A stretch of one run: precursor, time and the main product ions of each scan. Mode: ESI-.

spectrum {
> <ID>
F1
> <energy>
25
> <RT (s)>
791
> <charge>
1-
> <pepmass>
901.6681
| mz | intensity |
| :-: | :-: |
| 841.6558 | 4 |
| 773.6549 | 9 |
| 419.4841 | 2 |
| 301.8958 | 4 |
| 281.2505 | 3 |
| 204.8916 | 2 |
| 112.9849 | 100 |
}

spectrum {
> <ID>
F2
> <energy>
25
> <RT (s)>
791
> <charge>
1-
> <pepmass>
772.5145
| mz | intensity |
| :-: | :-: |
| 508.3424 | 4 |
| 339.3283 | 8 |
| 337.3127 | 7 |
| 311.2967 | 31 |
| 309.2810 | 30 |
| 283.2650 | 11 |
| 281.2495 | 100 |
| 253.2181 | 30 |
| 140.0118 | 4 |
| 126.9044 | 14 |
}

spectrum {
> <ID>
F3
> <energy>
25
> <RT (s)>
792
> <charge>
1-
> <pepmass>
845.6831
| mz | intensity |
| :-: | :-: |
| 785.6545 | 100 |
| 758.5799 | 4 |
| 339.3285 | 3 |
| 338.3158 | 8 |
| 337.3119 | 10 |
| 310.2843 | 9 |
| 309.2809 | 13 |
| 168.0428 | 19 |
| 152.9948 | 5 |
| 78.9583 | 8 |
}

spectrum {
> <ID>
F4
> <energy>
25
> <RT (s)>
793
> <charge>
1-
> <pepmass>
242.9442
| mz | intensity |
| :-: | :-: |
| 174.9559 | 100 |
| 146.9608 | 25 |
}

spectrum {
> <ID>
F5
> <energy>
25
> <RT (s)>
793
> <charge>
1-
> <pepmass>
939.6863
| mz | intensity |
| :-: | :-: |
| 879.6554 | 2 |
| 811.6740 | 10 |
| 306.2524 | 2 |
| 305.2495 | 7 |
| 112.9850 | 100 |
}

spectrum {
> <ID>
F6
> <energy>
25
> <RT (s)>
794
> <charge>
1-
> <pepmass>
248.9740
| mz | intensity |
| :-: | :-: |
| 248.9740 | 100 |
| 231.7927 | 1 |
| 206.0703 | 1 |
| 180.9731 | 1 |
| 180.9124 | 1 |
| 112.9849 | 27 |
}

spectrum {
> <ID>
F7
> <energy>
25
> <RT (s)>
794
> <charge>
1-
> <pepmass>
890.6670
| mz | intensity |
| :-: | :-: |
| 830.6501 | 30 |
| 822.5952 | 14 |
| 799.8733 | 6 |
| 520.4171 | 6 |
| 506.9721 | 6 |
| 502.4112 | 8 |
| 339.3286 | 16 |
| 327.2341 | 100 |
| 303.2343 | 45 |
| 283.2435 | 39 |
}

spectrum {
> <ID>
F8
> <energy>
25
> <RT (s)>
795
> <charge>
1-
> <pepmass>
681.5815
| mz | intensity |
| :-: | :-: |
| 670.1343 | 73 |
| 389.7177 | 78 |
| 352.6713 | 74 |
| 301.9004 | 100 |
| 290.6833 | 66 |
| 109.1369 | 61 |
| 98.1367 | 71 |
}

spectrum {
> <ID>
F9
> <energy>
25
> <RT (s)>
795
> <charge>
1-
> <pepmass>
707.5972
| mz | intensity |
| :-: | :-: |
| 301.9438 | 100 |
| 285.3056 | 49 |
| 203.9110 | 45 |
| 113.0448 | 40 |
}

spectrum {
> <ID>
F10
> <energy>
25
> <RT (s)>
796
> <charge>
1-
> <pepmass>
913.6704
| mz | intensity |
| :-: | :-: |
| 853.6567 | 2 |
| 785.6575 | 10 |
| 112.9850 | 100 |
}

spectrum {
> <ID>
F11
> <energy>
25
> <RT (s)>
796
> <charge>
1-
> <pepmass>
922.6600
| mz | intensity |
| :-: | :-: |
| 862.6659 | 8 |
| 639.1105 | 3 |
| 357.2814 | 5 |
| 328.2365 | 4 |
| 327.2357 | 4 |
| 131.8633 | 2 |
| 112.9849 | 100 |
| 82.8941 | 2 |
}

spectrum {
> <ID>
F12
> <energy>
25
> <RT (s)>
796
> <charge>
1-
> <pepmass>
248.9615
| mz | intensity |
| :-: | :-: |
| 180.9733 | 2 |
| 180.9111 | 3 |
| 112.9850 | 100 |
}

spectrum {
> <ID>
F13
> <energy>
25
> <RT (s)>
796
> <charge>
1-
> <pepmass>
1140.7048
| mz | intensity |
| :-: | :-: |
| 958.7202 | 16 |
| 301.9015 | 10 |
| 246.1342 | 7 |
| 189.8550 | 7 |
| 180.9737 | 14 |
| 112.9850 | 100 |
| 80.0693 | 7 |
}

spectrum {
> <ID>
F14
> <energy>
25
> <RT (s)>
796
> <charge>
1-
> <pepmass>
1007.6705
| mz | intensity |
| :-: | :-: |
| 961.7335 | 18 |
| 811.6785 | 7 |
| 190.0961 | 3 |
| 180.9731 | 8 |
| 113.0236 | 5 |
| 112.9850 | 100 |
| 101.0236 | 10 |
| 89.0237 | 8 |
| 83.0547 | 3 |
}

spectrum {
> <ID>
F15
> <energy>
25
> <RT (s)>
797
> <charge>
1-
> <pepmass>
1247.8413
| mz | intensity |
| :-: | :-: |
| 1201.8322 | 77 |
| 998.7660 | 50 |
| 720.4917 | 50 |
| 467.7456 | 51 |
| 301.8980 | 87 |
| 242.9445 | 100 |
| 174.9561 | 56 |
| 119.0345 | 61 |
| 101.0235 | 66 |
| 89.0233 | 81 |
}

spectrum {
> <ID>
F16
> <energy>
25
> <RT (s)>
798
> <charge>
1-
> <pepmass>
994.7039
| mz | intensity |
| :-: | :-: |
| 994.7048 | 49 |
| 958.7307 | 72 |
| 357.6635 | 16 |
| 234.2407 | 14 |
| 161.0458 | 20 |
| 112.9850 | 100 |
| 101.0238 | 25 |
| 89.0238 | 25 |
| 75.1013 | 15 |
}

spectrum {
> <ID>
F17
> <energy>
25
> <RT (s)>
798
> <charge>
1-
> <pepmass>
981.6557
| mz | intensity |
| :-: | :-: |
| 785.6586 | 13 |
| 180.9732 | 11 |
| 112.9849 | 100 |
}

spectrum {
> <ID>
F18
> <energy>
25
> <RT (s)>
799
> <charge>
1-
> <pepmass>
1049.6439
| mz | intensity |
| :-: | :-: |
| 517.1537 | 3 |
| 304.0877 | 2 |
| 248.9618 | 8 |
| 180.9735 | 8 |
| 112.9849 | 100 |
}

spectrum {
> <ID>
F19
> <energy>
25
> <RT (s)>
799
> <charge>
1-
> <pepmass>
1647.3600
| mz | intensity |
| :-: | :-: |
| 1481.6300 | 4 |
| 846.6718 | 4 |
| 787.6602 | 5 |
| 786.6611 | 95 |
| 785.6570 | 100 |
| 398.2765 | 3 |
| 339.1627 | 3 |
| 301.9468 | 7 |
| 168.0427 | 18 |
| 78.9581 | 12 |
}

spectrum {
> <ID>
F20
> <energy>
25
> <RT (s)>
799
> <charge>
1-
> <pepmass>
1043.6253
| mz | intensity |
| :-: | :-: |
| 965.7583 | 3 |
| 309.3807 | 3 |
| 242.9444 | 16 |
| 174.9560 | 100 |
| 169.1684 | 2 |
| 146.9612 | 8 |
| 81.9118 | 2 |
}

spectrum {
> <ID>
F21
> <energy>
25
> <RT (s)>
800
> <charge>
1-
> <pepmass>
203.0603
| mz | intensity |
| :-: | :-: |
| 203.0603 | 27 |
| 161.0130 | 100 |
| 160.8926 | 6 |
| 158.8933 | 4 |
| 156.9992 | 3 |
| 129.8851 | 3 |
| 118.9655 | 11 |
| 115.9199 | 4 |
| 114.9380 | 11 |
| 75.1066 | 3 |
}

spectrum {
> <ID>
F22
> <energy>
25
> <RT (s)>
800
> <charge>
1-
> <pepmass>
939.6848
| mz | intensity |
| :-: | :-: |
| 811.6727 | 13 |
| 683.9924 | 3 |
| 405.9143 | 2 |
| 305.2505 | 5 |
| 301.9529 | 4 |
| 282.7472 | 2 |
| 206.0455 | 2 |
| 112.9849 | 100 |
}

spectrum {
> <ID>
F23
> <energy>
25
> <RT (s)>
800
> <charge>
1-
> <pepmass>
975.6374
| mz | intensity |
| :-: | :-: |
| 462.8385 | 2 |
| 301.9055 | 2 |
| 174.9559 | 100 |
| 146.9608 | 27 |
| 118.9658 | 3 |
}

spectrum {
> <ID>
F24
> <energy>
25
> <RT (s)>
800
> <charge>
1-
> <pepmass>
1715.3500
| mz | intensity |
| :-: | :-: |
| 1680.8237 | 4 |
| 1331.1832 | 3 |
| 786.6669 | 21 |
| 785.6589 | 20 |
| 625.2072 | 4 |
| 553.7971 | 4 |
| 444.9969 | 4 |
| 112.9850 | 100 |
| 79.5283 | 3 |
}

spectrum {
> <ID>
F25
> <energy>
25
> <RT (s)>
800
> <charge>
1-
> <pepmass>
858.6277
| mz | intensity |
| :-: | :-: |
| 798.6600 | 100 |
| 797.6564 | 6 |
| 771.5944 | 7 |
| 489.3378 | 4 |
| 353.3463 | 5 |
| 309.2803 | 4 |
| 281.2489 | 9 |
| 168.0428 | 20 |
| 152.9959 | 6 |
| 78.9582 | 11 |
}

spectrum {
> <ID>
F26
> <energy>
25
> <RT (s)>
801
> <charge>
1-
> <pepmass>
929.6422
| mz | intensity |
| :-: | :-: |
| 785.6545 | 100 |
| 375.2177 | 14 |
| 348.2010 | 15 |
| 261.9126 | 14 |
| 253.8927 | 13 |
| 128.9589 | 33 |
| 113.1313 | 12 |
| 112.9850 | 34 |
| 102.9562 | 27 |
| 78.0402 | 11 |
}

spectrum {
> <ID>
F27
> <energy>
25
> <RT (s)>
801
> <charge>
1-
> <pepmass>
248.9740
| mz | intensity |
| :-: | :-: |
| 248.9740 | 100 |
| 218.2634 | 1 |
| 180.9121 | 1 |
| 112.9850 | 27 |
| 103.1182 | 1 |
}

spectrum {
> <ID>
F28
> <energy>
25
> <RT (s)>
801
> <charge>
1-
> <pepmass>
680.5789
| mz | intensity |
| :-: | :-: |
| 349.7892 | 97 |
| 314.6829 | 99 |
| 138.3319 | 100 |
}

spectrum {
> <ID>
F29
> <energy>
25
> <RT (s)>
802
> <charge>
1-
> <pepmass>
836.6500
| mz | intensity |
| :-: | :-: |
| 786.6603 | 100 |
| 768.5980 | 8 |
| 363.3279 | 8 |
| 335.2983 | 7 |
| 321.2812 | 23 |
| 305.2480 | 6 |
| 303.2349 | 8 |
| 291.2332 | 6 |
| 168.0436 | 15 |
| 78.9580 | 5 |
}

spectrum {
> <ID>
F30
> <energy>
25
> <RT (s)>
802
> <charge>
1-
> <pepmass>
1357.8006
| mz | intensity |
| :-: | :-: |
| 1175.8330 | 100 |
| 1064.6730 | 34 |
| 329.3180 | 38 |
| 211.0504 | 27 |
| 154.0733 | 30 |
| 112.9848 | 47 |
| 112.0108 | 26 |
}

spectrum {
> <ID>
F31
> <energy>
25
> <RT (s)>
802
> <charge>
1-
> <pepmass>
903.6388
| mz | intensity |
| :-: | :-: |
| 843.6969 | 12 |
| 785.6597 | 18 |
| 764.1312 | 4 |
| 492.7116 | 5 |
| 301.9564 | 7 |
| 112.9846 | 7 |
| 102.9561 | 100 |
| 93.9632 | 4 |
}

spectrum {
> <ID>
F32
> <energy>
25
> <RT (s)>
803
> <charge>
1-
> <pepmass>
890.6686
| mz | intensity |
| :-: | :-: |
| 830.6477 | 38 |
| 786.6690 | 13 |
| 399.0654 | 11 |
| 327.2339 | 100 |
| 283.2441 | 37 |
| 112.9854 | 10 |
| 89.0234 | 21 |
}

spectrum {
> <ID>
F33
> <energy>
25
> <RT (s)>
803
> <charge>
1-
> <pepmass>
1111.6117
| mz | intensity |
| :-: | :-: |
| 957.2147 | 6 |
| 754.4108 | 6 |
| 242.9447 | 48 |
| 195.2316 | 6 |
| 174.9560 | 100 |
}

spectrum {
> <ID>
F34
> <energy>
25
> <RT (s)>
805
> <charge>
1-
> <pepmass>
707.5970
| mz | intensity |
| :-: | :-: |
| 588.6237 | 86 |
| 259.9901 | 86 |
| 221.1467 | 82 |
| 107.8501 | 100 |
}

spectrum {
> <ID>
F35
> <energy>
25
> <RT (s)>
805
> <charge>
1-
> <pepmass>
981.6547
| mz | intensity |
| :-: | :-: |
| 785.6575 | 9 |
| 619.0502 | 2 |
| 391.0071 | 3 |
| 269.7978 | 2 |
| 233.8631 | 2 |
| 180.9732 | 10 |
| 112.9849 | 100 |
}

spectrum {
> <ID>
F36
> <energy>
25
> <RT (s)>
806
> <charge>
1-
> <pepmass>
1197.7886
| mz | intensity |
| :-: | :-: |
| 1197.7972 | 95 |
| 804.0128 | 72 |
| 301.9023 | 100 |
| 182.1448 | 68 |
| 89.9612 | 62 |
}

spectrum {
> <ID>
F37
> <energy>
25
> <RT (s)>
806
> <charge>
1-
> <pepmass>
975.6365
| mz | intensity |
| :-: | :-: |
| 452.1798 | 7 |
| 344.9071 | 7 |
| 202.0115 | 6 |
| 174.9562 | 100 |
| 165.7939 | 6 |
| 146.9613 | 30 |
}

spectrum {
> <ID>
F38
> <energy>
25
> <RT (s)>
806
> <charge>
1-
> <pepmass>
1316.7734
| mz | intensity |
| :-: | :-: |
| 1156.7671 | 19 |
| 1134.7943 | 51 |
| 221.0677 | 13 |
| 180.9725 | 14 |
| 179.0559 | 24 |
| 161.0453 | 19 |
| 143.0347 | 17 |
| 112.9849 | 100 |
| 101.0241 | 17 |
| 89.0236 | 22 |
}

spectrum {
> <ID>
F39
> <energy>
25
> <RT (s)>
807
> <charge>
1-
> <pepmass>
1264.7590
| mz | intensity |
| :-: | :-: |
| 1172.7511 | 100 |
| 1134.7936 | 66 |
| 848.6373 | 33 |
| 221.0676 | 20 |
| 179.0556 | 24 |
| 161.0456 | 24 |
| 126.9046 | 42 |
| 119.0346 | 18 |
| 101.0238 | 21 |
| 89.0236 | 20 |
}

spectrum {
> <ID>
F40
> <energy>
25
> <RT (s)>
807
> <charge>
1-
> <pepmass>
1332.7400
| mz | intensity |
| :-: | :-: |
| 1172.7292 | 100 |
| 327.0480 | 35 |
| 231.0146 | 40 |
| 82.0098 | 30 |
}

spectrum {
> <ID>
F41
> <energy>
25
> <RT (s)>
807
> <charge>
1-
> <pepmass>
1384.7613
| mz | intensity |
| :-: | :-: |
| 1134.7848 | 16 |
| 987.6467 | 13 |
| 302.3261 | 10 |
| 301.9024 | 36 |
| 269.9490 | 13 |
| 234.2351 | 11 |
| 161.0457 | 12 |
| 112.9851 | 100 |
| 89.0231 | 11 |
}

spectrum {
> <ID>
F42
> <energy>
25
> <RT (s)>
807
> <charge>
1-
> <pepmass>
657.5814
| mz | intensity |
| :-: | :-: |
| 461.5379 | 100 |
| 202.3169 | 76 |
}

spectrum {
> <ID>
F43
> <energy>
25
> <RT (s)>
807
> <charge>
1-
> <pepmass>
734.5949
| mz | intensity |
| :-: | :-: |
| 536.6422 | 10 |
| 492.6005 | 9 |
| 479.1569 | 9 |
| 458.9655 | 9 |
| 220.0661 | 9 |
| 112.9849 | 100 |
| 89.0235 | 35 |
}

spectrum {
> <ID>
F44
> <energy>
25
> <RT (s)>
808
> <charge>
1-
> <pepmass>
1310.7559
| mz | intensity |
| :-: | :-: |
| 1172.7407 | 100 |
| 1164.4791 | 22 |
| 355.1506 | 19 |
| 174.9567 | 23 |
| 146.9604 | 30 |
}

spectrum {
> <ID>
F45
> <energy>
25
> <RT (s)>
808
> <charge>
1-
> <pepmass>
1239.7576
| mz | intensity |
| :-: | :-: |
| 1161.5493 | 9 |
| 476.0510 | 11 |
| 461.4251 | 10 |
| 356.0884 | 10 |
| 248.8172 | 9 |
| 221.2539 | 11 |
| 209.8352 | 9 |
| 108.8913 | 9 |
| 102.9561 | 100 |
}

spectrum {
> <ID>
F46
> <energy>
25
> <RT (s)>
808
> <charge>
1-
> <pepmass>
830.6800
| mz | intensity |
| :-: | :-: |
| 784.6699 | 81 |
| 770.5781 | 16 |
| 622.6166 | 100 |
| 327.2333 | 25 |
| 281.2493 | 64 |
| 179.0557 | 18 |
| 119.0343 | 32 |
| 113.0236 | 30 |
| 101.0236 | 40 |
| 89.0236 | 52 |
}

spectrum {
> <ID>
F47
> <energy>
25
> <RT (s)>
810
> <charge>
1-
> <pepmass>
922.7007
| mz | intensity |
| :-: | :-: |
| 862.6748 | 55 |
| 550.4256 | 12 |
| 364.9234 | 6 |
| 329.2498 | 100 |
| 303.2333 | 53 |
| 112.9848 | 40 |
}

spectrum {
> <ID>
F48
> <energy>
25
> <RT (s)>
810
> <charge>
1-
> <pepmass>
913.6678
| mz | intensity |
| :-: | :-: |
| 785.6594 | 6 |
| 573.0422 | 5 |
| 202.1113 | 6 |
| 176.1889 | 4 |
| 165.0418 | 5 |
| 126.9043 | 8 |
| 112.9849 | 100 |
}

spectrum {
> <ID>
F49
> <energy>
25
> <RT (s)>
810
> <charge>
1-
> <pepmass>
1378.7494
| mz | intensity |
| :-: | :-: |
| 1130.2488 | 87 |
| 955.9390 | 93 |
| 510.0899 | 100 |
| 148.0829 | 79 |
}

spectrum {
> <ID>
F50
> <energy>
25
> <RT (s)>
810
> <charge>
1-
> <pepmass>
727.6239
| mz | intensity |
| :-: | :-: |
| 718.8942 | 37 |
| 282.2541 | 35 |
| 281.2495 | 100 |
| 226.8333 | 38 |
}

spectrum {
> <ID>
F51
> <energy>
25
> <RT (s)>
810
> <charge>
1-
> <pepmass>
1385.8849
| mz | intensity |
| :-: | :-: |
| 1339.8683 | 30 |
| 1157.7634 | 30 |
| 423.4124 | 17 |
| 270.2973 | 16 |
| 243.0526 | 18 |
| 180.9730 | 21 |
| 161.0448 | 39 |
| 113.0235 | 44 |
| 112.9847 | 100 |
| 101.0231 | 18 |
}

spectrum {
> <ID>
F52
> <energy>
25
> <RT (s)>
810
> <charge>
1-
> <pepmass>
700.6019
| mz | intensity |
| :-: | :-: |
| 436.2832 | 9 |
| 281.2500 | 100 |
| 255.2344 | 19 |
| 253.2181 | 13 |
}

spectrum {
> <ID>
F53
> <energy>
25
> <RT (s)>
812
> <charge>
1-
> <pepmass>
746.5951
| mz | intensity |
| :-: | :-: |
| 610.3209 | 3 |
| 327.2342 | 3 |
| 301.9490 | 5 |
| 283.2482 | 3 |
| 282.2544 | 3 |
| 281.2511 | 3 |
| 112.9849 | 100 |
| 85.0928 | 2 |
}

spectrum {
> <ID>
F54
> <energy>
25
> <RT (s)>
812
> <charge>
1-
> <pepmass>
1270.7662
| mz | intensity |
| :-: | :-: |
| 1156.7706 | 65 |
| 1134.7852 | 100 |
| 221.0664 | 57 |
| 179.0559 | 70 |
| 161.0453 | 75 |
| 143.0345 | 43 |
| 119.0341 | 47 |
| 113.0238 | 44 |
| 101.0238 | 86 |
| 89.0236 | 77 |
}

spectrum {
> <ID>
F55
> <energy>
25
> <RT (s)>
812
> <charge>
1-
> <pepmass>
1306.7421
| mz | intensity |
| :-: | :-: |
| 387.0077 | 41 |
| 107.1020 | 43 |
| 102.9562 | 100 |
| 77.9220 | 42 |
}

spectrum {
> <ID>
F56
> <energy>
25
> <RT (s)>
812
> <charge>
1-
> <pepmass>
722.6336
| mz | intensity |
| :-: | :-: |
| 507.5862 | 4 |
| 393.4727 | 4 |
| 303.2331 | 10 |
| 301.8992 | 7 |
| 126.9045 | 6 |
| 89.0236 | 100 |
}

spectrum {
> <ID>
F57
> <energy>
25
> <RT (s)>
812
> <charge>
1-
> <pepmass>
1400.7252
| mz | intensity |
| :-: | :-: |
| 1334.2220 | 63 |
| 1312.6837 | 64 |
| 1262.6798 | 50 |
| 1094.1753 | 53 |
| 435.3175 | 48 |
| 265.1482 | 77 |
| 224.9398 | 52 |
| 223.8973 | 44 |
| 123.9679 | 44 |
| 112.9850 | 100 |
}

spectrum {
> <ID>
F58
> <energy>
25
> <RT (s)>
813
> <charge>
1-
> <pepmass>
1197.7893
| mz | intensity |
| :-: | :-: |
| 1107.9951 | 71 |
| 1057.7113 | 70 |
| 970.2997 | 65 |
| 675.4398 | 65 |
| 481.4703 | 67 |
| 301.9507 | 100 |
| 179.0560 | 59 |
| 169.1106 | 56 |
}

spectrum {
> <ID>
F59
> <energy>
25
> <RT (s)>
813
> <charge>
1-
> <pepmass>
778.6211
| mz | intensity |
| :-: | :-: |
| 726.8673 | 8 |
| 354.8970 | 6 |
| 331.2642 | 7 |
| 328.8289 | 6 |
| 255.2335 | 24 |
| 222.7577 | 6 |
| 175.9514 | 7 |
| 112.9849 | 100 |
}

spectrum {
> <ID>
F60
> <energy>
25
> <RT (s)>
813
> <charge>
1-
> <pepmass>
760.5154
| mz | intensity |
| :-: | :-: |
| 729.4214 | 4 |
| 673.4859 | 5 |
| 311.2951 | 7 |
| 283.2658 | 6 |
| 281.2513 | 4 |
| 255.2339 | 79 |
| 253.2188 | 4 |
| 227.2022 | 6 |
| 126.9045 | 100 |
| 112.9847 | 8 |
}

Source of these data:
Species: Homo sapiens
Instrument: ABI Sciex 6600 TripleTOF
Genotype: wild type
Strain: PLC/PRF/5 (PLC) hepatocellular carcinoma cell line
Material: Cultured cells
This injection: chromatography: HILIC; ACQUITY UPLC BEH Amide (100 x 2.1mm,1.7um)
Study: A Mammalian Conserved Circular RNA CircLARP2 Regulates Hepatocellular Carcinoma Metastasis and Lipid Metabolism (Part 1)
